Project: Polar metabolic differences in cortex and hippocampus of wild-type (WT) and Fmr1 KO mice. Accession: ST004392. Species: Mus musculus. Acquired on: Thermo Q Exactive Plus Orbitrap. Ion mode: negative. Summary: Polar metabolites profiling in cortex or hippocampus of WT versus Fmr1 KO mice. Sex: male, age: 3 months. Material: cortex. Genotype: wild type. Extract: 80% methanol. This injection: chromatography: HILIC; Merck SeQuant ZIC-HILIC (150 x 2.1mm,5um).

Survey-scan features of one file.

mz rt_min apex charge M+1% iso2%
136.051 13.96 5.2e4 - - -
134.035 13.96 5.1e4 - - -
92.024 13.96 4.4e4 - - -
133.051 13.96 3.9e4 - - -
175.062 13.96 3.6e4 - - -
110.035 13.96 3.6e4 - - -
107.024 13.96 3.2e4 - - -
125.034 13.98 3.5e4 - - -
152.926 13.98 3.5e4 - - -
235.953 14.01 4.6e4 - - -
208.934 14.03 8.8e4 - - -
114.932 14.03 5.6e4 - - -
96.968 14.05 3.0e5 - - -
78.958 14.05 2.8e5 - - -
674.662 14.05 3.0e4 - - -
145.051 14.10 6.8e4 - - -
131.034 14.10 5.5e4 - - -
549.105 14.10 3.1e4 1 34 -
143.107 14.13 2.3e5 - - -
96.968 14.15 3.1e5 - - -
78.958 14.15 3.1e5 - - -
286.912 14.15 4.5e4 - - -
210.931 14.15 3.9e4 - - -
674.884 14.15 3.9e4 - - -
639.100 14.15 3.7e4 - - -
674.828 14.15 3.1e4 - - -
112.050 14.25 2.6e5 - - -
133.991 14.25 4.0e4 - - -
107.035 14.27 2.9e5 - - -
143.107 14.27 2.6e5 - - -
132.056 14.27 1.8e5 - - -
145.051 14.27 1.0e5 - - -
134.035 14.27 8.2e4 - - -
157.051 14.27 7.7e4 - - -
131.035 14.27 7.4e4 - - -
136.051 14.27 6.3e4 - - -
133.051 14.27 5.7e4 - - -
105.045 14.27 5.0e4 - - -
130.040 14.27 5.0e4 - - -
175.062 14.27 4.8e4 - - -
310.902 14.27 3.9e4 - - -
162.066 14.27 3.9e4 - - -
186.078 14.27 3.7e4 - - -
189.077 14.27 3.0e4 - - -
94.992 14.30 1.7e5 - - -
192.919 14.30 4.6e4 - - -
674.830 14.32 3.0e4 - - -
313.931 14.40 5.3e4 - - -
78.958 14.42 2.6e5 - - -
88.039 14.42 2.4e5 - - -
116.927 14.42 1.4e5 - - -
83.024 14.42 1.2e5 - - -
145.051 14.42 7.6e4 - - -
92.024 14.42 7.2e4 - - -
132.867 14.42 3.8e4 - - -
110.035 14.42 3.7e4 - - -
147.067 14.42 3.6e4 - - -
137.035 14.42 3.4e4 - - -
124.050 14.42 3.2e4 - - -
292.892 14.47 7.4e4 - - -
112.050 14.49 2.9e5 - - -
143.107 14.54 2.7e5 - - -
121.028 14.59 3.0e5 - - -
96.968 14.59 2.6e5 - - -
74.992 14.59 1.3e5 - - -
150.066 14.59 3.7e4 - - -
138.940 14.59 3.1e4 - - -
112.050 14.61 2.3e5 - - -
133.051 14.61 4.3e4 - - -
121.051 14.64 5.7e4 - - -
131.035 14.64 4.4e4 - - -
137.060 14.64 3.9e4 - - -
175.062 14.64 3.5e4 - - -
107.024 14.64 3.0e4 - - -
125.034 14.66 3.5e4 - - -
143.107 14.69 2.6e5 - - -
112.050 14.69 2.3e5 - - -
88.039 14.71 2.4e5 - - -
129.091 14.71 2.1e5 - - -
128.034 14.71 1.9e5 - - -
162.960 14.71 1.3e5 - - -
78.958 14.74 2.5e5 - - -
143.107 14.76 2.8e5 - - -
78.958 14.86 2.3e5 - - -
115.075 14.88 3.0e5 - - -
123.044 14.88 1.7e5 - - -
94.992 14.96 1.8e5 - - -
136.050 14.96 9.0e4 - - -
91.029 14.98 9.2e4 - - -
135.044 14.98 3.3e4 - - -
109.039 15.00 2.2e5 - - -
128.034 15.00 1.8e5 - - -
132.056 15.00 1.7e5 - - -
131.035 15.00 9.6e4 - - -
144.056 15.00 3.8e4 - - -
146.071 15.03 3.3e4 - - -
202.073 15.05 3.4e4 - - -
110.024 15.05 3.1e4 - - -
143.107 15.08 2.7e5 - - -
91.029 15.10 9.7e4 - - -
